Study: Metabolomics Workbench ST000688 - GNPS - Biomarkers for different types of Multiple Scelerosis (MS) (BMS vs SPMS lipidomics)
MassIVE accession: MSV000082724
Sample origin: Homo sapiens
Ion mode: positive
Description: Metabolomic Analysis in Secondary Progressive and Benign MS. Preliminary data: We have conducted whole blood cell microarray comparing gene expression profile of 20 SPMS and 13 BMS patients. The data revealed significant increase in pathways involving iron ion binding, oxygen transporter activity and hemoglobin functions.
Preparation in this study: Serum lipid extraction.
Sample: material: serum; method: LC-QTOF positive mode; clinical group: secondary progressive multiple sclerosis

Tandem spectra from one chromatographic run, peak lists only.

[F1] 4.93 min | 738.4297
88.1148,3
118.0827,2
118.1221,53
184.0728,5
313.2728,3
457.2343,8
597.4865,8
678.2057,4
678.3638,4
721.3941,4
738.4271,100

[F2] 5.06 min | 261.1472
98.9749,100
99.9790,34
116.9850,4
140.0011,25
141.0015,12
158.9964,25
159.0308,23
159.9977,20
160.0393,15
177.0436,8
178.0466,5
201.0244,15
201.0604,9
219.0753,7
220.0613,5
220.0932,7

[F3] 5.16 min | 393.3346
57.0725,2
71.0863,3
81.0709,2
114.1352,5
122.0315,2
149.0230,64
150.0259,41
151.0277,31
167.0325,8
167.0438,2
168.0363,7
169.0405,6
262.1496,6
280.1638,7
297.9209,3
376.2578,2
393.3336,100

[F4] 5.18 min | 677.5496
184.0736,62
185.0766,20
186.0777,9
659.5431,2
677.5533,100

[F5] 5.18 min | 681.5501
184.0736,1
468.4769,3
474.4700,2
492.4778,1
498.4864,18
509.1858,2
565.2488,1
621.3124,6
622.4792,32
681.5534,100

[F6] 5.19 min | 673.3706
59.0633,24
184.0745,100
393.0872,21
673.3721,82

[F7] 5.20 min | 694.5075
86.0983,1
280.2632,2
448.7820,3
449.2799,2
474.4664,10
475.4706,3
492.4765,11
493.4820,3
579.5314,3
602.9853,1
624.4047,1
628.4031,1
635.4434,1
654.4161,4
664.9784,7
665.4819,4
692.3129,1
694.5178,100

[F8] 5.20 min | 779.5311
184.0730,3
514.4609,15
638.4515,34
697.5262,95
779.5322,100

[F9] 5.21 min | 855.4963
184.0721,8
244.9493,4
264.2655,4
304.0236,14
578.5047,3
578.5258,4
692.3958,20
697.5287,6
736.4223,9
752.5176,5
773.5168,6
795.4943,100

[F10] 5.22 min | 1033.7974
413.2638,6
413.2818,7
599.5092,5
638.4502,1
639.4580,2
643.2971,15
695.0114,1
695.5008,3
696.0026,1
696.0281,3
696.5155,2
697.5256,11
698.5300,6
787.5555,1
948.5157,1
974.4637,1
1033.7936,100

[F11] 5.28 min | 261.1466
54.9866,5
56.9674,10
98.9764,100
99.9805,32
140.0017,61
141.0057,25
158.9968,4
159.0146,4
159.0304,19
159.0404,16
220.0543,10
245.1324,5

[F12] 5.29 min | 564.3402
203.1420,2
219.1741,52
260.1644,22
303.1707,2
346.1764,39
564.3444,100

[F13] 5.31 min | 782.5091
184.0725,16
217.1575,2
219.1730,10
260.1635,7
303.1719,3
346.1764,7
540.4753,1
541.4794,3
564.3431,10
577.5079,2
599.5009,4
664.4641,1
665.4728,4
697.5245,3
723.4993,2
723.5372,2
724.5450,16
782.5094,100

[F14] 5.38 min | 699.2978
119.0853,33
120.0873,13
146.9810,4
184.0719,13
433.1561,4
514.4522,17
516.4710,57
519.3748,8
520.3756,8
639.4542,26
640.4613,100
653.4449,7
654.4421,89
681.5452,7

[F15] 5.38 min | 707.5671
494.4904,2
500.4820,2
518.4933,1
524.5006,18
648.4951,27
707.5689,100

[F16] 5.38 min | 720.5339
184.0733,2
262.2520,1
280.2622,2
461.7920,2
462.2945,1
500.4835,9
501.4875,2
518.4955,8
519.4974,1
524.4963,1
621.3446,4
636.4061,1
648.4921,1
650.4239,1
680.4343,3
690.9977,7
691.4956,4
720.5335,100

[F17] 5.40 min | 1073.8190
540.4789,5
664.4681,13
723.5439,100
724.5468,21
1073.8235,39

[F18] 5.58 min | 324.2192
59.0538,3
149.0236,100
178.0638,8
205.0885,33
223.1099,9
279.1612,42
324.2184,52

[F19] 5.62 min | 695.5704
482.4908,1
488.4825,1
506.4940,1
512.5007,12
580.5311,1
636.4937,27
693.3287,1
695.5663,100

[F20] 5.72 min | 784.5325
184.0719,48
185.0749,5
186.0753,3
219.1736,100
601.4766,16
601.5279,3
725.4677,11
726.5574,4
728.4701,5
752.5322,3
782.0502,6

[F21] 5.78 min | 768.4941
162.9557,2
184.0729,27
554.4832,2
585.4244,2
585.5038,4
627.5258,1
678.4786,1
709.4204,24
709.4968,7
768.4965,100

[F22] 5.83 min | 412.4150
88.1151,2
100.1131,1
133.0991,1
175.1340,1
212.2364,25
227.1990,18
227.2191,1
230.2508,9
394.3753,2
395.3948,1
412.4153,100

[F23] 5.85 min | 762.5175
184.0727,58
185.0757,4
573.4902,5
577.5227,8
579.4974,4
621.4872,66
621.5358,3
703.4868,4
703.5746,9
704.5803,100
745.4714,3

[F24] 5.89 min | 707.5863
184.0733,22
185.0768,13
186.0781,16
187.0809,5
188.0833,1
689.5764,2
705.2991,1
707.5878,100

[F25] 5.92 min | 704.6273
86.0975,3
124.9997,7
184.0725,100
185.0747,43
686.5670,11
702.3123,5

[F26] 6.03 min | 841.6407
86.0976,5
184.0736,12
185.0767,2
198.0884,2
658.4900,2
770.5684,8
782.4816,3
782.5715,6
783.5750,43
841.6434,100

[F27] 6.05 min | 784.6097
184.0731,100
185.0761,38
186.0775,15
782.0496,4

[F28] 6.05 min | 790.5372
146.9809,1
184.0730,6
185.0769,1
369.3512,7
404.3884,3
585.4891,1
605.5412,1
607.4692,15
649.5229,1
692.4999,1
703.5742,1
725.5550,1
731.4626,13
751.5729,1
752.5715,1
784.5818,1
790.5388,100

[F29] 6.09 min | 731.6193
184.0734,100
185.0763,32
186.0777,13
713.5876,4

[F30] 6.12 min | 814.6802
71.0746,1
86.0976,7
184.0730,14
198.0887,3
341.3035,1
627.5347,1
628.5407,1
629.5427,11
631.4654,1
673.5212,4
743.6091,4
754.5273,1
755.4676,1
755.5122,1
756.5534,6
806.5662,1
806.5865,1
814.6811,100

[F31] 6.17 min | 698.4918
119.0857,30
413.3264,3
557.4982,6
681.4736,100

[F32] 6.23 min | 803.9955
146.9812,5
184.0727,18
599.5026,10
621.4860,100
745.4791,93
782.5674,3
783.5726,5
784.5771,3

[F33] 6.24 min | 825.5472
184.0730,5
367.1949,1
478.2633,1
478.3303,12
491.2590,1
550.3303,12
551.3319,3
621.4826,2
623.5025,2
640.2665,1
697.4207,2
697.9288,1
712.2656,1
766.5297,2
785.4335,4
804.5513,1
807.6871,1
825.5430,100

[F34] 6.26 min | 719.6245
184.0734,100
185.0763,34
186.0778,14
701.5866,4

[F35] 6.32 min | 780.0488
146.9807,12
184.0719,11
575.5033,21
597.4849,80
721.4772,100
758.5667,5
759.5735,6
760.5782,4

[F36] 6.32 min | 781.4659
146.9809,15
184.0724,92
575.5040,5
576.5062,21
597.4848,15
598.4880,84
721.4771,11
722.4819,100
758.5710,7
779.0381,4

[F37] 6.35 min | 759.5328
86.0982,4
125.0002,9
184.0729,100
184.9571,9
185.0750,27
757.1312,12

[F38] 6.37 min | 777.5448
184.0730,2
443.2560,1
478.3293,11
479.3340,1
502.3290,15
503.3328,2
521.3013,1
575.5031,6
576.5093,1
605.1903,1
637.4219,2
649.4221,4
649.9247,2
664.2700,2
737.4391,2
772.5155,1
775.0280,1
777.5426,100

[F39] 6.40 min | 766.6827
184.0734,34
581.5421,4
625.5189,100
758.5709,16

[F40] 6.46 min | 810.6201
184.0732,100
185.0761,36
186.0775,14
807.9808,5

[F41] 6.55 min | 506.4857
82.0649,6
224.2375,12
236.2369,100
238.2546,10
250.2511,99
254.2488,19
264.2664,16
268.2617,13
270.2748,4
476.4825,14
488.4831,18

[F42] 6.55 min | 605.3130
117.0092,10
347.1751,2
361.1040,1
441.2888,1
575.3049,33
587.5135,1
588.4718,1
605.3141,100

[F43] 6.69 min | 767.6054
184.0735,100
185.0764,19
527.3351,3
626.5244,32
765.1080,3

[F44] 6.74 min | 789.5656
184.0731,100
185.0756,5
186.0775,5
437.3152,9
478.3288,5
730.4855,22
771.6407,5
772.5833,5
783.5682,9
789.5649,100

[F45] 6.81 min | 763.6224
184.0734,100
185.0763,48
186.0778,37
187.0805,5
761.1354,5

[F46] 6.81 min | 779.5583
184.0730,7
185.0760,3
186.0774,3
478.3289,13
479.3338,2
491.3005,1
504.3458,16
505.3450,1
577.5206,8
578.5189,2
596.5388,10
638.5545,2
651.4378,4
651.9376,2
666.2755,2
720.5322,11
739.4545,1
779.5587,100

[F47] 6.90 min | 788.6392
124.9998,3
184.0732,100
185.0762,43
186.0774,18
786.0689,5

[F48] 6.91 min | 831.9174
146.9810,5
184.0724,10
627.5325,7
648.5714,6
649.5163,96
772.5624,7
773.5091,100

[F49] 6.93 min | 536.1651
73.0471,4
147.0648,16
149.0463,10
207.0352,4
221.0823,10
281.0515,100
299.0625,23
326.9647,20
341.0179,16
359.0278,7
415.0356,37
503.1093,33
519.1365,26
536.1632,78

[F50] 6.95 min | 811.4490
86.0980,3
125.0004,7
184.0733,100
185.0756,38
525.3745,3
808.9924,15

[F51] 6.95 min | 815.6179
125.0003,3
184.0731,25
185.0759,11
186.0776,7
187.0794,1
507.3622,1
811.6050,13
813.0143,1
815.6171,100

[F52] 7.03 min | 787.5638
86.0981,3
125.0004,7
184.0734,100
184.9576,6
185.0755,34
785.0722,14

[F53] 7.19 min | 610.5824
59.0613,12
255.2303,2
264.2667,3
283.2631,16
311.2932,2
312.2588,5
313.2667,5
337.2738,1
338.2787,8
508.3422,3
575.4979,27
593.5000,8
610.5845,100

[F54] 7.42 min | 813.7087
184.0733,100
185.0762,32
186.0775,11
795.6650,5
811.0486,4

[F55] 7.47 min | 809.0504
146.9814,9
184.0733,97
185.0763,8
604.5366,10
624.5682,16
625.5179,14
625.5729,62
626.5204,36
626.5772,48
748.5630,14
749.5110,13
749.5661,79
750.5136,49
750.5698,100
751.5275,5
784.5881,5
785.6572,5
791.6594,6

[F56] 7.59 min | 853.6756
184.0733,2
670.6102,12
736.5666,1
794.5210,2
794.6046,15
795.6380,2
810.6031,1
824.1111,1
853.6770,100

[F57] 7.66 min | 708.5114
383.1499,3
439.2035,5
495.2667,24
551.3284,27
607.3901,36
663.4545,71
667.2457,4
708.5128,100

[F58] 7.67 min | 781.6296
146.9809,6
184.0720,15
294.3169,5
389.3051,88
390.3091,100
392.2921,39
393.2957,44
513.3156,6
597.4839,8
598.4903,32
598.5532,42
640.5727,34
722.4839,32
722.5460,72
763.5805,8

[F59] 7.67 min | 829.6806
184.0731,22
631.6185,1
646.4938,2
648.6282,1
649.6329,6
666.6422,3
667.6445,15
770.4817,2
811.6732,2
821.6497,1
822.6516,1
829.6818,100

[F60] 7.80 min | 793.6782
124.9990,1
184.0735,16
186.0767,1
264.2680,2
580.5923,1
586.5966,1
610.6116,9
610.6522,1
652.5329,1
652.5978,2
734.6044,23
750.5698,1
787.6691,2
793.6762,100

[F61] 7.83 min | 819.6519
184.0729,7
504.8472,1
517.8521,1
586.5934,2
604.6031,4
606.6162,1
612.6093,4
630.6176,3
631.6254,1
636.6269,5
760.6207,13
766.5453,1
790.1161,7
790.6160,4
792.5597,1
816.9942,1
817.0439,1
819.6546,100

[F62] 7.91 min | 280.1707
121.0281,6
122.0313,4
149.0230,99
150.0265,100
205.0858,4
206.0896,11

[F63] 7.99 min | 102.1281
57.0723,2
58.0667,11
60.0472,63
60.0837,34
74.0985,6
102.1293,100

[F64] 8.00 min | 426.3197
81.0716,1
118.9202,2
136.9292,1
162.9464,15
180.9555,3
184.0715,3
222.0209,3
240.0300,3
262.2527,10
264.2658,5
265.2672,1
295.2069,1
381.1480,1
411.3143,1
417.1704,1
417.3147,21
417.8173,7
426.3206,100

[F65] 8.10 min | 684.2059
73.0500,1
147.0672,2
207.0322,3
221.0838,5
267.0011,2
281.0544,4
285.0107,1
295.1068,2
341.0187,16
355.0713,15
359.0305,5
400.9850,2
427.7217,2
429.0896,31
445.1135,1
489.0526,1
666.6456,2
684.2042,100

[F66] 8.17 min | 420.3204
149.0206,2
162.9470,17
171.1366,3
180.9554,3
222.0178,6
240.0297,7
250.2487,2
264.2651,10
265.2772,2
313.0007,9
322.3394,2
325.0405,5
338.9678,2
392.3204,4
410.3349,2
411.3140,25
411.8141,15
420.3197,100

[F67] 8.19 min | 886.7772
86.0969,6
198.0883,3
600.6020,1
640.5998,23
703.6040,1
764.5950,23
767.5889,1
815.6959,5
823.6672,10
825.6587,1
826.6776,1
827.5884,2
856.6425,1
886.7736,100

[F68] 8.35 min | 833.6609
184.0725,4
385.2747,1
386.2790,1
392.3911,1
448.3583,1
517.8596,1
631.6237,1
632.6355,1
633.6385,1
650.5176,3
650.5883,4
650.6387,1
774.5135,3
774.5784,7
804.1293,2
804.6412,1
830.9864,1
833.6696,100

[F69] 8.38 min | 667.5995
121.0996,1
169.0986,6
203.1786,2
269.2237,2
311.2947,31
312.2950,24
363.3604,5
369.3577,1
649.6207,10
649.6458,4
667.6004,100

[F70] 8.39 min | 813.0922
184.0724,100
264.2673,10
265.2718,4
632.6320,10
633.6369,13
651.6450,3
794.6865,13
795.6880,36

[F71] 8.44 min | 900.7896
86.0974,8
184.0729,4
198.0886,4
695.6332,1
717.6147,5
829.7189,6
840.6010,1
841.6079,27
900.7908,100

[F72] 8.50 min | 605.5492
224.2381,4
236.2374,46
237.2405,26
250.2529,9
251.2565,6
252.2682,8
253.2724,5
254.2474,6
255.2506,5
264.2686,100
265.2721,77
282.2789,16
283.2831,11
340.3599,3
575.5977,11
587.5960,36

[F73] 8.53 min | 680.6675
59.0627,18
264.2678,6
383.3176,7
407.3080,3
439.2052,4
463.3762,3
495.2667,14
551.3309,19
575.5032,3
607.3923,24
662.6439,5
663.4540,86
664.4532,3
680.6659,100

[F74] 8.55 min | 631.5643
250.2522,11
251.2559,6
262.2527,100
263.2563,78
264.2682,34
265.2723,26
280.2632,16
281.2668,13
282.2790,5
283.2827,4
601.6124,11
613.6105,38
631.5667,17
